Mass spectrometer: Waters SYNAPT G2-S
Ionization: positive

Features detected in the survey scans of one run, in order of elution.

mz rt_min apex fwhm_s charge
499.766 19.18 2.8e2 33 -
379.794 19.18 2.8e2 67 -
502.753 19.18 2.8e2 36 -
303.852 19.18 2.7e2 36 -
461.770 19.25 4.7e2 33 -
412.760 19.25 3.7e2 33 -
404.811 19.25 3.5e2 56 -
489.737 19.25 3.0e2 35 -
470.796 19.31 6.3e2 48 -
393.833 19.31 4.9e2 41 -
441.784 19.31 4.1e2 48 -
447.775 19.31 3.9e2 76 -
387.808 19.31 3.7e2 59 -
462.772 19.31 3.1e2 52 -
408.811 19.31 2.8e2 99 -
316.865 19.31 2.7e2 61 -
467.814 19.31 1.8e2 28 -
363.860 19.37 7.0e2 131 -
474.773 19.37 4.4e2 28 -
391.806 19.37 4.3e2 79 -
375.811 19.37 3.5e2 56 -
424.894 19.37 3.5e2 107 -
388.824 19.37 3.4e2 36 -
430.913 19.37 3.2e2 172 -
421.784 19.37 3.1e2 48 -
251.869 19.37 2.2e2 56 -
369.826 19.45 9.5e2 35 -
370.835 19.45 6.1e2 95 -
325.837 19.45 5.2e2 20 -
362.818 19.45 4.8e2 23 -
424.792 19.45 4.5e2 146 -
409.812 19.45 4.0e2 23 -
378.853 19.45 4.0e2 41 -
463.768 19.45 3.9e2 44 -
394.821 19.45 3.5e2 43 -
236.906 19.45 3.3e2 107 -
539.749 19.45 2.9e2 28 -
527.744 19.45 2.7e2 59 -
472.761 19.45 2.6e2 36 -
259.883 19.45 2.0e2 28 -
286.881 19.50 5.1e2 123 -
439.787 19.50 4.4e2 64 -
270.903 19.50 3.9e2 44 -
407.782 19.50 3.8e2 61 -
269.877 19.50 3.4e2 44 -
457.772 19.50 3.3e2 35 -
509.745 19.50 2.9e2 28 -
352.836 19.50 2.6e2 36 -
340.839 19.58 8.0e2 64 -
296.904 19.58 5.5e2 28 -
552.752 19.58 5.3e2 89 -
375.850 19.58 5.1e2 56 -
435.787 19.58 3.8e2 33 -
373.810 19.58 3.4e2 76 -
285.872 19.58 3.0e2 28 -
489.762 19.58 1.9e2 21 -
334.814 19.58 1.8e2 36 -
419.777 19.64 6.5e2 163 -
314.880 19.64 5.4e2 33 -
376.856 19.64 4.4e2 16 -
418.773 19.64 4.4e2 95 -
389.818 19.64 4.1e2 44 -
309.849 19.64 4.1e2 76 -
393.820 19.64 3.5e2 67 -
547.730 19.64 2.8e2 33 -
324.894 19.64 2.7e2 80 -
333.818 19.64 2.5e2 28 -
334.843 19.64 2.2e2 40 -
412.797 19.72 4.8e2 92 -
381.819 19.72 3.8e2 33 -
411.793 19.72 3.8e2 151 -
484.762 19.72 3.1e2 25 -
208.911 19.72 2.9e2 28 -
461.757 19.72 2.7e2 31 -
428.868 19.72 2.7e2 28 -
241.879 19.78 4.8e2 36 -
316.872 19.78 4.2e2 61 -
421.778 19.78 4.0e2 99 -
359.837 19.78 4.0e2 52 -
471.784 19.78 3.8e2 56 -
413.801 19.78 3.5e2 36 -
464.778 19.78 3.3e2 56 -
361.831 19.78 3.1e2 69 -
352.827 19.78 3.0e2 52 -
318.858 19.83 8.6e2 77 -
369.837 19.83 6.9e2 40 -
262.922 19.83 6.0e2 140 -
389.807 19.83 5.2e2 84 -
218.929 19.83 4.8e2 67 -
258.882 19.83 4.6e2 41 -
381.811 19.83 4.3e2 25 -
417.779 19.83 4.2e2 79 -
357.834 19.83 3.4e2 24 -
390.826 19.83 2.9e2 33 -
418.878 19.83 2.8e2 64 -
351.847 19.83 2.8e2 44 -
424.798 19.83 2.7e2 31 -
439.757 19.83 2.7e2 28 -
356.864 19.83 2.4e2 20 -
420.781 19.83 2.4e2 28 -
